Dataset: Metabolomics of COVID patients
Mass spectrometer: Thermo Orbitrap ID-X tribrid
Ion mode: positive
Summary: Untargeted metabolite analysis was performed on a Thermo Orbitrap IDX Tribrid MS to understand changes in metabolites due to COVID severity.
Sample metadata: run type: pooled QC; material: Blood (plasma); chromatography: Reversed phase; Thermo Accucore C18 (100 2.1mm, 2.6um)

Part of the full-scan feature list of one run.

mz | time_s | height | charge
320.2798 | 591 | 1.9e5 | -
310.2167 | 591 | 1.7e5 | -
132.9584 | 591 | 1.4e5 | -
214.2530 | 592 | 5.6e5 | 1
317.1895 | 592 | 1.5e5 | -
314.2324 | 598 | 2.8e5 | 1
363.2163 | 604 | 1.5e5 | 1
116.9860 | 604 | 1.5e5 | -
212.1645 | 605 | 2.9e5 | 1
328.2482 | 606 | 2.7e5 | 1
214.1802 | 606 | 3.3e5 | 1
116.9860 | 606 | 2.6e5 | -
216.1958 | 608 | 4.2e5 | 1
340.2480 | 608 | 2.3e5 | 1
274.2741 | 609 | 1.7e6 | 1
84.9599 | 610 | 6.5e5 | -
116.9860 | 610 | 4.8e5 | -
330.2638 | 610 | 2.0e5 | -
214.2529 | 610 | 1.7e6 | 1
300.1991 | 610 | 2.4e5 | 1
616.1762 | 611 | 1.8e6 | 1
177.0546 | 611 | 3.4e5 | -
430.3159 | 611 | 1.7e5 | -
230.2478 | 612 | 5.0e5 | 1
255.1590 | 612 | 3.9e5 | 1
316.2846 | 612 | 2.2e5 | 1
386.2899 | 613 | 4.9e5 | 1
258.2790 | 613 | 3.1e5 | -
330.3003 | 613 | 2.2e5 | -
368.2793 | 613 | 1.8e6 | 1
302.2149 | 613 | 8.8e5 | 1
101.0085 | 613 | 6.6e5 | -
356.2794 | 613 | 5.2e5 | -
258.2063 | 613 | 2.5e5 | -
266.1727 | 613 | 2.1e5 | -
456.3318 | 614 | 4.7e5 | 1
193.1586 | 614 | 2.8e5 | -
315.1339 | 614 | 1.8e5 | -
302.2691 | 614 | 1.8e5 | -
175.1482 | 614 | 1.7e5 | -
84.9599 | 615 | 1.0e6 | -
243.1954 | 615 | 5.1e5 | 1
211.1693 | 615 | 3.6e5 | -
282.2041 | 615 | 2.9e5 | -
242.2114 | 615 | 2.5e5 | -
298.2741 | 615 | 1.8e5 | -
223.0965 | 615 | 1.7e6 | 1
181.0859 | 615 | 8.1e5 | 1
302.3055 | 615 | 5.5e5 | -
255.1226 | 615 | 5.2e5 | -
319.1540 | 615 | 4.7e5 | 1
376.2592 | 615 | 3.9e5 | 1
279.0934 | 615 | 3.4e5 | 1
113.0598 | 615 | 2.2e5 | -
250.1777 | 615 | 1.6e5 | -
298.3469 | 615 | 1.5e5 | -
372.2014 | 616 | 5.2e5 | 1
223.0637 | 616 | 4.4e5 | -
388.3056 | 616 | 3.9e5 | 1
263.0889 | 616 | 3.3e5 | -
358.2950 | 616 | 2.8e5 | 1
398.2412 | 616 | 1.8e5 | -
423.1496 | 616 | 1.8e5 | -
242.2842 | 616 | 1.5e6 | 1
346.0092 | 616 | 1.4e6 | 1
228.2686 | 616 | 5.8e5 | 1
458.3474 | 616 | 3.5e5 | 1
394.2950 | 616 | 3.2e5 | -
225.1962 | 616 | 2.5e5 | -
325.2009 | 616 | 1.4e5 | -
240.1958 | 617 | 4.1e5 | -
195.1379 | 617 | 2.3e5 | -
327.0082 | 617 | 1.9e5 | -
371.0198 | 617 | 1.8e5 | -
263.0562 | 617 | 1.5e5 | -
329.0051 | 617 | 1.5e5 | -
288.0040 | 618 | 4.1e5 | -
330.2462 | 618 | 2.8e5 | -
167.0855 | 618 | 2.4e5 | -
331.2481 | 618 | 2.4e5 | -
414.3210 | 618 | 2.4e5 | -
256.2998 | 618 | 1.8e5 | -
244.0141 | 618 | 1.5e5 | -
300.2898 | 618 | 8.6e5 | 1
326.3781 | 618 | 7.1e5 | 1
282.2792 | 618 | 3.4e5 | -
396.3106 | 618 | 3.0e5 | -
286.3105 | 618 | 1.9e5 | -
209.1536 | 619 | 9.4e5 | 1
311.1852 | 619 | 3.5e5 | -
237.0793 | 619 | 3.3e5 | -
179.1066 | 619 | 3.0e5 | -
271.1883 | 619 | 1.9e5 | -
372.3106 | 620 | 1.0e6 | 1
330.3367 | 620 | 2.5e5 | -
315.2642 | 620 | 2.3e5 | -
422.3263 | 620 | 1.9e5 | -
183.1378 | 620 | 1.5e5 | -
84.9599 | 620 | 1.2e6 | -
398.3263 | 620 | 8.9e5 | 1
295.1903 | 620 | 4.0e5 | 1
223.1692 | 620 | 2.5e5 | -
115.0755 | 620 | 2.2e5 | -
332.1891 | 620 | 2.1e5 | -
277.0718 | 620 | 1.8e5 | -
360.3623 | 621 | 5.7e5 | 1
269.1747 | 621 | 2.0e5 | -
450.3211 | 621 | 1.9e5 | -
432.3105 | 621 | 1.9e5 | -
84.0446 | 621 | 1.8e5 | -
311.2216 | 621 | 1.7e5 | -
402.3575 | 621 | 1.7e5 | -
424.3419 | 622 | 1.7e6 | 1
284.3312 | 622 | 9.7e5 | 1
416.3368 | 622 | 1.7e5 | -
210.1853 | 622 | 1.6e5 | -
339.2145 | 622 | 1.5e5 | -
171.1379 | 622 | 9.5e5 | -
277.2010 | 622 | 3.9e5 | -
197.1535 | 622 | 3.0e5 | -
246.1521 | 622 | 2.5e5 | -
185.1535 | 622 | 2.0e5 | -
432.2378 | 623 | 1.7e6 | 1
119.0856 | 623 | 1.0e6 | -
135.0805 | 623 | 4.9e5 | -
531.2739 | 623 | 3.0e5 | 1
483.1861 | 623 | 2.8e5 | 1
545.2855 | 623 | 2.4e5 | -
295.1176 | 623 | 2.3e5 | -
453.1670 | 623 | 2.2e5 | -
254.2114 | 623 | 1.8e5 | -
397.2007 | 623 | 1.6e5 | -
490.2433 | 623 | 1.6e5 | -
517.1364 | 623 | 1.4e5 | -
400.3419 | 623 | 1.6e6 | 1
225.0910 | 623 | 1.5e6 | 1
279.0992 | 623 | 7.8e5 | 1
239.1617 | 623 | 4.0e5 | -
286.1438 | 623 | 3.4e5 | 1
430.3888 | 623 | 2.9e5 | -
99.0442 | 623 | 1.9e5 | -
297.1333 | 623 | 1.7e5 | -
295.2267 | 624 | 4.3e5 | -
253.1796 | 624 | 4.3e5 | -
353.2299 | 624 | 2.5e5 | -
251.1642 | 624 | 2.1e5 | -
137.0961 | 624 | 2.0e5 | -
101.0599 | 624 | 1.5e5 | -
409.1748 | 625 | 1.1e6 | 1
172.1695 | 625 | 8.5e5 | -
446.2663 | 625 | 6.8e5 | 1
199.1692 | 625 | 4.4e5 | -
256.2270 | 625 | 4.0e5 | -
347.2213 | 625 | 2.0e5 | -
141.0910 | 625 | 1.9e5 | -
197.1171 | 625 | 1.5e5 | -
87.0806 | 625 | 1.2e6 | -
337.0750 | 625 | 5.5e5 | -
267.1567 | 625 | 4.4e5 | -
249.1824 | 625 | 3.2e5 | -
312.3624 | 625 | 2.9e5 | -
357.2810 | 625 | 2.2e5 | -
227.1641 | 625 | 2.1e5 | -
181.1223 | 625 | 2.1e5 | -
237.1460 | 625 | 1.8e5 | -
237.1849 | 626 | 6.5e5 | 1
195.1012 | 626 | 5.2e5 | -
458.4200 | 626 | 4.9e5 | 1
97.0650 | 626 | 3.7e5 | -
221.1511 | 626 | 2.9e5 | -
259.1667 | 626 | 2.0e5 | -
257.2110 | 626 | 1.8e5 | -
488.2857 | 626 | 1.6e5 | -
221.1172 | 627 | 9.3e5 | 1
251.1277 | 627 | 9.0e5 | -
448.3055 | 627 | 8.4e5 | 1
488.2981 | 627 | 8.3e5 | 1
228.1958 | 627 | 5.0e5 | -
430.2950 | 627 | 3.8e5 | 1
291.1203 | 627 | 3.3e5 | -
211.1692 | 627 | 3.2e5 | -
167.0701 | 627 | 3.2e5 | -
251.1616 | 627 | 3.0e5 | -
428.3732 | 627 | 2.5e5 | -
283.1882 | 627 | 2.4e5 | -
209.1171 | 627 | 2.2e5 | -
167.1430 | 627 | 2.1e5 | -
153.0909 | 627 | 1.8e5 | -
223.2056 | 627 | 1.6e5 | -
211.1329 | 627 | 1.6e5 | -
229.2273 | 627 | 1.5e5 | -
239.1642 | 627 | 1.5e5 | -
195.1015 | 627 | 1.1e6 | -
229.1798 | 627 | 3.2e5 | -
181.1586 | 627 | 3.1e5 | -
155.1066 | 627 | 2.8e5 | -
355.2659 | 627 | 2.7e5 | -
336.2533 | 627 | 2.5e5 | -
283.1541 | 627 | 2.3e5 | -
339.1953 | 627 | 2.2e5 | -
